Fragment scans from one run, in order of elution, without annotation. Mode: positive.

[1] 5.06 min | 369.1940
- Major, > 25 %: 369.194
- Minor, ≤ 25 %: 105.042 107.057 353.951 339.193 149.071 135.053 179.083 161.110 287.944 133.074 353.163 121.037 299.146 216.097 247.919 317.171 119.058 188.897 245.134 172.098 367.172 271.912 343.172 145.076 148.877 189.065 223.082 131.056 291.142 226.116 159.099

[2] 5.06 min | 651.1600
- Major, > 25 %: 651.161
- Minor, ≤ 25 %: 339.181 163.052 337.167 315.185 297.170 177.069 199.127 161.073 151.087 164.056 175.091 279.159 229.108 316.186 171.094 239.126 133.073 147.091 135.052 649.371 281.179 287.185 175.051 211.128 247.118 199.092 317.202 649.406 109.036 251.162 191.085 107.055 319.212 300.197 95.054

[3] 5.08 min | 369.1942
- Major, > 25 %: 369.196
- Minor, ≤ 25 %: 159.091 337.168 121.071 271.916 135.092 353.204 213.144 105.040 267.114 95.017 247.916 149.074 216.088 367.176 273.104 173.109 181.036 237.090 123.052 310.128 353.951 175.088 239.079 307.110 327.957 216.170 279.009 152.997 107.058 292.912 79.015

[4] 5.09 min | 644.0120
- Major, > 25 %: 325.203 339.182 326.206
- Minor, ≤ 25 %: 327.215 340.185 341.198 343.215 644.014 313.164 163.052 327.169 173.110 391.028 520.505

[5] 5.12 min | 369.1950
- Major, > 25 %: 369.195
- Minor, ≤ 25 %: 337.163 339.182 149.070 179.051 161.071 173.074 211.127 138.982 171.096 122.075 197.071 165.069 131.059 243.038 271.077 156.075 209.927 325.122 257.091 162.897 151.053 249.113 268.162 189.064

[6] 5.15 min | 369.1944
- Major, > 25 %: 369.193
- Minor, ≤ 25 %: 337.167 107.057 307.104 321.108 201.109 339.143 227.044 151.050 147.091 206.918 185.111 182.091 243.927 84.996 188.086 207.067

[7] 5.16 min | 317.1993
- Major, > 25 %: 133.074 119.056 131.058 105.039 157.077 93.037 145.075 107.055 109.035 161.072 147.054 163.051 171.094 159.093 143.059 183.095 121.037 149.071 135.090 175.089 147.092 189.107 121.073 135.054 177.068 159.058 187.090 169.079 95.054
- Minor, ≤ 25 %: 173.108 155.060 199.128 213.144 123.051 91.021 165.067

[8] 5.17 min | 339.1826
- Major, > 25 %: 339.183
- Minor, ≤ 25 %: 337.168 105.041 84.928 195.115 219.115 161.072 171.096 175.089 139.081 158.046 195.095 197.113 280.928 111.021 109.034 185.025 149.106 96.057 189.044

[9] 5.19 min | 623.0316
- Major, > 25 %: 623.033 540.004 477.986 558.015
- Minor, ≤ 25 %: 393.963 475.990 455.982 413.970 415.965 331.943 541.005 351.949 289.930 457.979 353.945 329.946 478.984 395.957 373.954 287.934

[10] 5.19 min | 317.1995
- Major, > 25 %: 105.039 133.075 145.076 109.035 119.057 135.054 175.090 161.072 107.056 157.078 147.091 159.093 121.073 197.112 93.038 143.060 171.093 149.071 147.057 173.110 189.106 131.060 177.070 159.056 183.095 173.073 169.079 161.110 163.088 201.109 163.053 109.070 121.036 155.062 123.052 185.112

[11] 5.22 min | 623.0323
- Major, > 25 %: 623.032 540.004 477.985 558.015
- Minor, ≤ 25 %: 393.963 475.989 455.982 415.966 413.969 541.008 331.943 351.950 289.930 457.980 333.939 353.946 395.959 269.921

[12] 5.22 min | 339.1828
- Major, > 25 %: 339.182
- Minor, ≤ 25 %: 321.168 337.186 163.087 283.191 95.055 131.058 105.038 109.035 133.074 107.054 187.127 159.010 155.060 149.072 159.098 188.898 211.040 121.071 227.082 147.098 189.022 301.183 175.089 235.077 141.026

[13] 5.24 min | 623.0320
- Major, > 25 %: 623.032 540.004 477.986 558.015
- Minor, ≤ 25 %: 475.990 393.963 455.982 413.970 415.965 331.944 541.009 351.950 289.930 457.978 373.956 353.947 395.960 287.935 478.983

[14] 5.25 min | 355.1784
- Major, > 25 %: 355.177
- Minor, ≤ 25 %: 107.056 105.039 313.170 231.122 175.087 185.117 131.059 260.928 145.076 173.076 239.039 157.077 202.079 110.036 95.018 170.085 206.913 165.029 289.083 161.110 159.091 215.073 289.135 247.917 353.201

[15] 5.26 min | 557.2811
- Major, > 25 %: 557.282
- Minor, ≤ 25 %: 409.261 339.189 513.290 555.292 410.267 123.016 177.101 185.119 163.052 497.990 341.109 173.066 555.342 443.166 320.075 487.279 378.161

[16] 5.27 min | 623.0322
- Major, > 25 %: 623.032 540.004 477.986 558.015
- Minor, ≤ 25 %: 393.962 475.990 455.982 415.965 413.970 331.943 541.005 351.951 289.931 457.979 478.983 125.963 373.956 290.916

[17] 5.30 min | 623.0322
- Major, > 25 %: 623.032 540.004 477.985 558.015
- Minor, ≤ 25 %: 393.963 455.983 475.990 415.965 413.970 541.006 331.943 351.950 457.978 289.930 269.921 329.946 287.934 395.960

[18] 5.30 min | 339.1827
- Major, > 25 %: 339.183
- Minor, ≤ 25 %: 337.166 79.020 171.095 159.092 151.087 175.094 137.030 121.075 219.119 133.071 196.061 161.111 160.900 250.962 161.070 240.982

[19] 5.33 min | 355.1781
- Major, > 25 %: 355.178
- Minor, ≤ 25 %: 133.074 220.913 353.158 205.103 155.064 225.110 139.049 173.110 297.127 250.916 173.074 313.085 175.009 109.035 137.069 199.091 305.135

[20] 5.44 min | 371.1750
- Major, > 25 %: 369.195
- Minor, ≤ 25 %: 100.936 135.058 281.100 145.075 133.033 210.901 271.121 289.141 269.922 313.933 345.170 171.092 151.086 221.095 235.139 155.062 209.032 119.057 109.034

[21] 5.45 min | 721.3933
- Major, > 25 %: 721.396 719.388 373.186 371.173 355.176 389.185 371.213
- Minor, ≤ 25 %: 387.169 405.182 407.199 372.177 388.176 369.195 372.210 374.194 357.191 356.184 718.391 188.025 375.167 703.376 338.174 370.165 390.192 327.146 259.110 675.390 718.364 375.203 704.387 313.129 387.207 271.117 223.074 353.164 399.209

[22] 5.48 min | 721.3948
- Major, > 25 %: 721.397 719.383 371.172 373.190 407.197 371.207 389.187 355.178
- Minor, ≤ 25 %: 357.186 387.167 408.200 372.182 357.157 329.161 356.184 405.179 372.209 339.179 353.156 718.405 718.365 327.188 703.390 343.177 341.199 388.184 188.022 375.185 369.194 390.187 370.175 693.392 369.165 355.133 391.192 189.030

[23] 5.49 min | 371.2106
- Major, > 25 %: 371.210
- Minor, ≤ 25 %: 369.195 247.919 100.938 188.899 206.993 259.077 307.980 297.974 336.943 317.983 145.081 181.969 322.180 133.073 227.052 224.153 327.170 107.053 187.095 353.944

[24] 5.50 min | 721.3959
- Major, > 25 %: 721.394 719.384 389.184 371.173 355.177 371.208 373.188 387.171
- Minor, ≤ 25 %: 407.197 356.183 357.192 372.216 372.177 357.154 339.185 391.198 405.178 188.022 313.127 354.168 387.208 341.195 388.175 703.372 359.172 718.388 333.153 390.219 186.045 303.146 705.403 675.369 369.165 374.194 247.114 263.145

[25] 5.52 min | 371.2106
- Major, > 25 %: 371.210
- Minor, ≤ 25 %: 369.194 355.211 313.935 145.081 173.106 229.906 355.941 171.093 159.055 359.172 147.096 355.173 299.144 159.089 302.131 163.050 328.186 331.947 121.073 171.068 288.969 329.940 308.979 189.077 349.960 145.038

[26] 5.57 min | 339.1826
- Major, > 25 %: 339.182
- Minor, ≤ 25 %: 311.186 180.077 189.082 337.163 131.058 107.055 135.088 217.141 129.042 169.077 321.135 105.038 171.090 121.072 154.986 225.144 143.058 93.039 190.085 287.113 162.982 145.078 199.128 329.200 198.087 91.021 243.033 133.071 322.197 121.033 172.072 181.074 269.106 115.016 154.049

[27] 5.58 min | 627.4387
- Major, > 25 %: 325.203
- Minor, ≤ 25 %: 326.206 322.194 189.083 359.179 322.696 180.077 624.033 341.167 327.211

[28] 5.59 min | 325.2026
- Major, > 25 %: 325.203
- Minor, ≤ 25 %: 189.083 180.076 181.079 81.035 154.042 191.078 133.075 128.993 171.071 107.055 145.075 91.021 223.047 157.076 207.051 323.187 225.057 105.040 93.038 119.056 190.088 147.091 161.069 140.996 135.088 131.027 183.097 243.079 282.303 255.074 143.056 149.029 108.060 322.697 122.076

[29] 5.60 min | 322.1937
- Major, > 25 %: 189.083 180.076
- Minor, ≤ 25 %: 171.072 322.195 161.049 154.040 159.093 163.047 198.090 170.057 133.073 145.075 173.109 175.086 147.054 121.073 122.020 109.070 169.080 95.016 147.089 151.086 143.059 135.094 138.025 161.071

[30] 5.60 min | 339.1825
- Major, > 25 %: 339.183
- Minor, ≤ 25 %: 121.073 119.056 180.079 135.051 107.054 142.053 175.091 186.062 296.322 197.112 211.048 187.128 337.155 295.040 189.083 197.030 143.061 159.094 153.030

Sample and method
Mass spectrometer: maXis
Extract: dichloromethane-methanol (1:1)
Material: cembrane diterpene reference compounds
Method: C18 reverse phase, ESI positive, maXis
Run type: standard
Title: Sarcophyton coral samples from Palau
